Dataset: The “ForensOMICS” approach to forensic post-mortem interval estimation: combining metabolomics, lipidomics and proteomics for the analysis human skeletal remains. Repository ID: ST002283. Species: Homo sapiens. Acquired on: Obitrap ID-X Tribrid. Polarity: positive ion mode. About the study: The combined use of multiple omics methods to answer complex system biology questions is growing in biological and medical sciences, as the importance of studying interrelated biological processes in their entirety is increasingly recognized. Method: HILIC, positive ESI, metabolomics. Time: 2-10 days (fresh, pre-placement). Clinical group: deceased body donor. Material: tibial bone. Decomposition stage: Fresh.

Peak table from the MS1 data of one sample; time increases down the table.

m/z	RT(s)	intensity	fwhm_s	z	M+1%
489.8057	31	8.1e4	3	-	-
521.7717	31	7.1e4	2	-	-
524.7077	31	6.8e4	3	-	-
523.6685	31	6.1e4	12	-	-
680.8048	31	5.2e4	11	-	-
519.0415	37	5.3e4	3	3	83
798.4989	38	4.9e4	3	-	-
611.3864	40	6.1e4	7	-	-
863.5341	40	5.1e4	6	-	-
651.7885	40	5.0e4	5	-	-
583.0742	42	9.7e4	5	-	-
636.7784	42	9.7e4	5	-	-
748.5348	48	2.8e5	4	-	-
756.0306	48	2.5e5	4	-	-
687.4308	48	1.9e5	9	2	71
555.3518	48	1.1e5	3	2	64
843.5812	48	9.1e4	3	-	-
514.3895	48	8.1e4	5	-	-
567.6947	48	7.8e4	4	-	-
284.2060	48	7.5e4	3	-	-
519.0414	48	6.9e4	3	3	54
436.3989	48	6.6e4	3	-	-
666.4211	48	6.2e4	8	-	-
420.4043	48	5.8e4	6	-	-
841.5214	48	5.6e4	5	-	-
887.6073	48	4.9e4	9	-	-
580.9306	48	4.8e4	4	-	-
813.5707	49	3.3e5	3	2	81
173.4593	49	3.1e5	2	-	-
577.7424	49	2.5e5	4	-	-
643.4044	49	2.2e5	4	-	-
646.4672	49	2.1e5	3	-	-
709.4437	49	2.1e5	3	1	24
792.5607	49	2.0e5	8	-	-
816.6383	49	2.0e5	4	-	-
548.7263	49	2.0e5	8	-	-
857.5964	49	1.9e5	5	1	54
624.4542	49	1.9e5	4	-	-
580.4280	49	1.8e5	2	-	-
731.4564	49	1.8e5	3	2	59
652.4097	49	1.7e5	4	-	-
592.7524	49	1.6e5	4	-	-
528.4048	49	1.6e5	5	-	-
478.9737	49	1.5e5	2	-	-
821.5678	49	1.5e5	2	1	37
660.9843	49	1.4e5	3	-	-
577.3653	49	1.3e5	4	-	-
778.5452	49	1.2e5	2	-	-
749.0359	49	1.2e5	2	-	-
682.9970	49	1.2e5	3	2	46
521.3343	49	1.2e5	2	-	-
756.5326	49	1.1e5	9	-	-
640.5340	49	1.1e5	5	-	-
651.4544	49	1.1e5	3	-	-
638.9709	49	1.1e5	7	-	-
491.8749	49	1.1e5	9	2	37
879.6095	49	1.1e5	6	2	94
832.6334	49	1.1e5	9	1	53
583.4086	49	1.1e5	3	-	-
708.5098	49	1.0e5	5	-	-
611.3862	49	1.0e5	4	-	-
964.7114	49	1.0e5	2	1	47
861.6672	49	9.9e4	3	-	-
598.0842	49	9.3e4	3	-	-
599.8801	49	8.7e4	5	2	38
640.7371	49	8.5e4	4	-	-
773.6157	49	8.3e4	3	-	-
332.3304	49	8.0e4	3	-	-
327.3804	49	7.8e4	3	-	-
345.2308	49	7.6e4	2	-	-
921.6876	49	7.6e4	5	-	-
902.1242	49	7.5e4	5	-	-
820.0105	49	7.5e4	6	-	-
464.4304	49	7.5e4	3	-	-
656.5292	49	7.4e4	3	-	-
593.0870	49	7.4e4	14	-	-
754.4726	49	7.3e4	3	-	-
993.7463	49	7.3e4	9	-	-
609.3854	49	7.3e4	20	-	-
848.5140	49	6.7e4	3	-	-
866.0966	49	6.6e4	5	-	-
569.0675	49	6.4e4	6	-	-
553.0190	49	6.3e4	4	-	-
614.4816	49	6.2e4	5	-	-
508.9930	49	5.9e4	4	-	-
139.1225	49	5.1e4	17	-	-
342.2118	49	4.8e4	5	-	-
744.4516	49	4.8e4	9	-	-
173.4596	51	1.8e5	3	-	-
508.3245	51	1.7e5	17	-	-
734.5195	51	1.6e5	9	-	-
705.0102	51	1.1e5	6	-	-
700.5552	51	9.9e4	9	-	-
753.9711	51	9.9e4	2	-	-
744.5814	51	8.1e4	7	-	-
496.4198	51	7.7e4	8	-	-
453.7841	51	6.7e4	5	-	-
611.0519	51	6.6e4	17	-	-
690.9947	51	5.6e4	7	-	-
778.0439	53	1.9e5	5	-	-
643.9062	53	1.5e5	3	2	48
568.7331	53	1.4e5	2	-	-
727.0241	53	1.4e5	3	-	-
992.7429	53	1.4e5	8	-	-
709.9454	53	1.3e5	6	2	46
621.7687	53	1.3e5	2	-	-
401.2613	53	9.8e4	3	-	-
523.6687	53	9.6e4	2	-	-
622.4391	53	9.4e4	7	-	-
467.3004	53	9.4e4	6	-	-
740.4620	53	9.2e4	3	-	-
625.7280	53	8.4e4	3	-	-
775.9847	53	8.3e4	12	-	-
519.3750	53	8.0e4	3	-	-
539.7169	53	6.8e4	6	-	-
597.7493	53	6.5e4	6	-	-
732.4595	53	6.2e4	6	-	-
261.1300	53	6.1e4	5	-	-
646.9688	53	5.8e4	10	-	-
842.0244	53	5.8e4	3	-	-
474.2899	53	5.5e4	4	-	-
627.4344	53	5.4e4	4	-	-
198.1270	53	5.3e4	4	-	-
370.7351	53	5.1e4	3	-	-
716.4347	53	5.1e4	6	-	-
594.4439	54	2.4e5	3	-	-
572.4307	54	2.2e5	3	-	-
537.6748	54	2.1e5	2	-	-
173.4580	54	1.9e5	3	-	-
665.9195	54	1.7e5	3	-	-
799.5550	54	1.6e5	9	2	88
858.0991	54	1.5e5	3	-	-
493.6495	54	1.5e5	4	-	-
602.4412	54	1.5e5	3	2	46
814.5740	54	1.3e5	3	-	-
578.4124	54	1.3e5	5	-	-
553.7237	54	1.3e5	5	3	86
511.3258	54	1.3e5	2	2	43
480.4251	54	1.0e5	2	-	-
607.7621	54	1.0e5	2	-	-
949.7205	54	1.0e5	10	-	-
489.3134	54	9.9e4	3	-	-
797.4958	54	9.5e4	5	-	-
822.0701	54	9.5e4	4	-	-
570.4560	54	9.3e4	8	-	-
771.0494	54	8.9e4	10	-	-
389.2573	54	8.6e4	14	-	-
819.5084	54	8.3e4	10	-	-
923.6357	54	8.0e4	2	-	-
877.6628	54	7.9e4	2	-	-
640.4021	54	7.9e4	3	-	-
565.3589	54	7.8e4	5	-	-
651.7892	54	7.3e4	3	-	-
572.9321	54	7.3e4	2	-	-
464.2988	54	7.3e4	3	-	-
127.0861	54	7.2e4	3	-	-
494.3181	54	7.1e4	3	-	-
666.1294	54	6.9e4	3	-	-
612.4248	54	6.8e4	9	-	-
543.3385	54	6.6e4	5	-	-
793.0630	54	6.2e4	3	-	-
380.3369	54	5.8e4	3	-	-
533.8412	54	5.3e4	11	-	-
641.5374	54	5.3e4	3	-	-
673.4951	54	5.3e4	2	-	-
333.2991	54	5.0e4	7	-	-
622.3940	54	4.8e4	3	-	-
598.4189	54	4.7e4	2	-	-
173.4612	55	2.7e5	3	-	-
178.1221	55	6.5e4	6	-	-
303.8830	60	5.0e4	11	-	-
753.4695	61	1.4e5	2	-	-
597.0458	61	7.6e4	3	-	-
494.3180	61	7.5e4	2	-	-
690.9951	61	6.1e4	2	-	-
567.3602	65	1.5e5	3	-	-
173.4591	65	9.6e4	2	-	-
624.9564	65	7.2e4	3	-	-
583.7429	65	6.7e4	6	-	-
539.7172	65	5.9e4	3	-	-
173.4611	75	8.3e4	4	-	-
538.3442	75	8.0e4	3	-	-
552.6850	80	1.5e5	8	-	-
858.6001	80	8.6e4	8	-	-
464.6326	80	6.6e4	3	-	-
622.3937	80	6.2e4	5	-	-
173.4596	83	2.2e5	2	-	-
577.3653	83	1.4e5	8	-	-
508.6589	83	1.4e5	8	-	-
684.5603	83	1.4e5	9	-	-
533.3391	83	1.2e5	7	-	-
596.7111	83	1.2e5	7	-	-
753.9710	83	1.2e5	6	-	-
565.3595	83	1.1e5	7	-	-
511.3263	83	1.0e5	3	-	-
371.2274	83	9.4e4	3	-	-
598.0840	83	9.3e4	4	-	-
192.1377	83	9.2e4	36	-	-
467.3002	83	8.9e4	11	-	-
379.2486	83	8.9e4	3	-	-
612.7588	83	8.7e4	3	-	-
865.5941	83	8.4e4	3	-	-
327.3806	83	7.3e4	7	-	-
305.1562	83	7.1e4	3	-	-
820.0099	83	7.1e4	8	-	-
611.7204	83	6.0e4	9	-	-
804.4872	83	5.9e4	8	-	-
757.0338	83	5.7e4	2	-	-
489.8146	83	5.5e4	3	-	-
349.1828	83	5.3e4	3	-	-
784.4884	83	5.0e4	6	-	-
697.4389	83	5.0e4	5	-	-
627.7684	83	5.0e4	3	-	-
665.7951	84	5.4e4	9	-	-
778.0439	85	2.0e5	9	-	-
626.0614	85	6.6e4	5	-	-
519.3757	85	5.4e4	5	-	-
600.3812	85	5.0e4	9	-	-
992.7431	88	1.4e5	3	-	-
538.0096	88	1.3e5	3	-	-
775.4828	88	1.2e5	3	1	44
797.4958	88	1.1e5	3	2	68
819.5091	88	7.5e4	3	-	-
866.0967	88	5.0e4	6	-	-
533.7168	89	2.1e5	2	-	-
567.0258	89	1.8e5	2	-	-
578.0771	89	1.8e5	6	-	-
581.7008	89	1.4e5	2	1	16
687.9322	89	1.4e5	4	-	-
756.5329	89	1.3e5	3	-	-
539.3825	89	1.0e5	5	-	-
596.3763	89	1.0e5	5	-	-
621.7688	89	1.0e5	4	-	-
879.6105	89	1.0e5	3	2	109
638.9710	89	9.9e4	6	-	-
508.9931	89	8.6e4	3	-	-
445.2875	89	7.6e4	3	-	-
841.5222	89	7.3e4	3	2	107
901.6229	89	7.0e4	8	-	-
554.3924	89	6.8e4	8	-	-
820.5100	89	6.8e4	3	-	-
572.9321	89	6.4e4	3	-	-
453.7844	89	6.1e4	4	-	-
844.5853	89	5.7e4	2	-	-
580.9295	89	5.2e4	3	-	-
735.0217	89	5.2e4	3	-	-
837.0878	89	5.1e4	3	-	-
471.7948	90	1.5e5	15	-	-
521.7713	90	5.8e4	8	-	-
492.8155	90	5.6e4	11	-	-
512.8209	90	5.1e4	15	-	-
173.4593	94	2.6e5	2	-	-
844.0818	94	9.7e4	2	-	-
553.0189	94	7.6e4	4	-	-
583.7429	94	5.2e4	4	-	-
834.2373	96	6.4e4	5	-	-
934.6376	98	3.0e5	5	1	62
758.2198	98	2.3e5	5	1	70
736.5410	98	1.3e5	5	1	67
832.2383	98	1.2e5	5	1	67
623.3848	98	7.6e4	4	-	-
631.4942	98	7.4e4	3	-	-
701.4078	98	7.2e4	5	1	38
694.4932	98	6.1e4	3	-	-
462.4149	98	6.0e4	4	-	-
624.4159	98	5.2e4	2	-	-
792.6036	99	3.2e5	4	1	62
644.4898	99	2.5e5	3	-	-
550.4665	99	1.8e5	5	-	-
594.4926	99	1.6e5	4	-	-
580.4769	99	1.5e5	4	-	-
709.9450	99	1.3e5	5	-	-
578.0770	99	1.3e5	5	-	-
707.4915	99	1.3e5	3	-	-
581.7016	99	1.1e5	4	-	-
607.4276	99	1.1e5	2	-	-
709.3784	99	1.1e5	5	-	-
750.5195	99	1.1e5	5	1	62
478.9737	99	1.0e5	2	-	-
868.6437	99	1.0e5	2	2	122
517.3433	99	9.7e4	4	-	-
781.5824	99	8.6e4	2	-	-
653.1522	99	8.5e4	2	-	-
536.4508	99	8.5e4	4	-	-
536.4020	99	7.9e4	2	-	-
737.4995	99	7.8e4	3	-	-
643.1486	99	7.6e4	4	3	108
897.6644	99	7.5e4	2	2	126
839.6239	99	7.5e4	4	2	147
811.1034	99	7.3e4	4	-	-
706.4930	99	7.1e4	5	-	-
835.2371	99	7.1e4	2	-	-
711.3771	99	7.0e4	2	-	-
531.3701	99	6.9e4	3	-	-
672.5008	99	6.6e4	4	-	-
981.2770	99	6.5e4	3	1	76
906.2564	99	6.4e4	5	1	88
594.5258	99	6.2e4	4	-	-
628.1935	99	5.8e4	4	-	-
623.8010	99	5.5e4	5	3	69
679.4476	99	4.9e4	3	-	-
604.7888	99	6.4e4	3	-	-
668.5303	100	9.7e4	5	-	-
687.5091	100	8.8e4	5	-	-
629.4667	100	6.4e4	5	-	-
638.5537	100	6.4e4	2	-	-
624.5394	100	3.2e5	5	1	35
726.5706	100	2.6e5	6	1	51
770.6339	100	2.4e5	4	1	45
814.6604	100	2.2e5	6	1	33
522.4718	100	2.1e5	5	1	38
682.5449	100	2.1e5	5	1	45
638.5190	100	1.8e5	5	1	45
425.2141	100	1.8e5	2	-	-
522.4352	100	1.7e5	5	-	-
726.6076	100	1.7e5	7	1	48
610.4877	100	1.6e5	4	-	-
478.4460	100	1.6e5	5	-	-
566.4611	100	1.6e5	3	-	-
477.4140	100	1.5e5	4	-	-
473.3173	100	1.5e5	5	-	-
682.5808	100	1.4e5	6	-	-
580.5133	100	1.4e5	4	-	-
858.6866	100	1.3e5	6	1	60
932.7225	100	1.1e5	5	-	-
624.5035	100	1.1e5	5	-	-
536.4874	100	9.7e4	5	-	-
828.6757	100	9.7e4	4	-	-
478.4104	100	9.5e4	6	-	-
461.4194	100	8.4e4	3	-	-
492.4258	100	8.1e4	5	-	-
902.7133	100	7.9e4	4	-	-
518.3687	100	7.5e4	4	-	-
508.4203	100	7.5e4	3	-	-
712.5554	100	6.8e4	4	-	-
872.7016	100	6.8e4	4	-	-
633.8052	100	5.7e4	3	-	-
784.6502	100	5.3e4	5	-	-
431.3513	100	5.1e4	2	-	-
844.6695	101	2.8e5	5	1	50
858.6484	101	2.8e5	6	1	38
770.5965	101	2.8e5	5	1	61
814.6230	101	2.7e5	6	1	48
389.3624	101	1.9e5	4	-	-
698.5400	101	1.8e5	6	1	34
475.2964	101	1.6e5	6	-	-
654.5148	101	1.6e5	5	-	-
329.1587	101	1.4e5	5	-	-
406.3889	101	1.2e5	4	-	-
422.3477	101	1.2e5	6	-	-
489.1275	101	7.0e4	2	-	-
436.3631	101	5.5e4	3	-	-
716.8628	101	5.5e4	5	-	-
830.6549	102	3.0e5	6	1	54
742.5657	102	2.3e5	6	-	-
888.6963	102	1.7e5	4	-	-
874.6818	102	1.7e5	6	-	-
463.3987	102	1.6e5	6	-	-
492.3227	102	1.6e5	6	-	-
149.0229	102	1.5e5	6	-	-
369.1248	102	1.5e5	5	-	-
857.5968	102	1.1e5	10	-	-
279.1584	102	1.1e5	7	-	-
555.3522	102	9.7e4	5	-	-
259.1533	102	9.6e4	4	-	-
284.2940	102	7.7e4	4	-	-
898.7834	102	7.3e4	3	-	-
674.4610	102	3.4e5	4	1	34
874.7820	102	8.7e4	6	-	-
163.0750	102	8.6e4	4	-	-
406.3603	103	1.6e5	2	-	-
665.4192	103	1.5e5	10	-	-
693.4537	103	1.3e5	4	-	-
204.1377	103	8.6e4	3	-	-
270.2785	103	7.9e4	4	-	-
425.3101	103	7.0e4	6	-	-
173.1320	103	7.7e4	5	-	-
587.4477	104	3.4e5	3	-	-
441.3545	104	3.4e5	3	-	-
918.6694	104	3.3e5	6	1	58
499.3964	104	3.2e5	2	1	28
874.6430	104	3.1e5	5	1	43
598.4874	104	3.1e5	3	1	45
512.3781	104	2.8e5	7	-	-
226.1795	104	2.6e5	5	-	-
786.5910	104	2.6e5	5	1	55
471.3648	104	2.5e5	4	-	-
447.4038	104	2.5e5	7	-	-
376.1753	104	2.5e5	5	-	-
397.3287	104	1.9e5	2	-	-
444.3789	104	1.9e5	4	-	-
675.6746	104	1.8e5	3	-	-
642.5136	104	1.6e5	7	-	-
209.1531	104	1.6e5	7	-	-
714.5131	104	1.6e5	3	-	-
133.1008	104	1.5e5	6	-	-
149.0593	104	1.4e5	5	-	-
244.1900	104	1.4e5	5	-	-
504.3812	104	1.4e5	7	-	-
490.3656	104	1.3e5	6	-	-
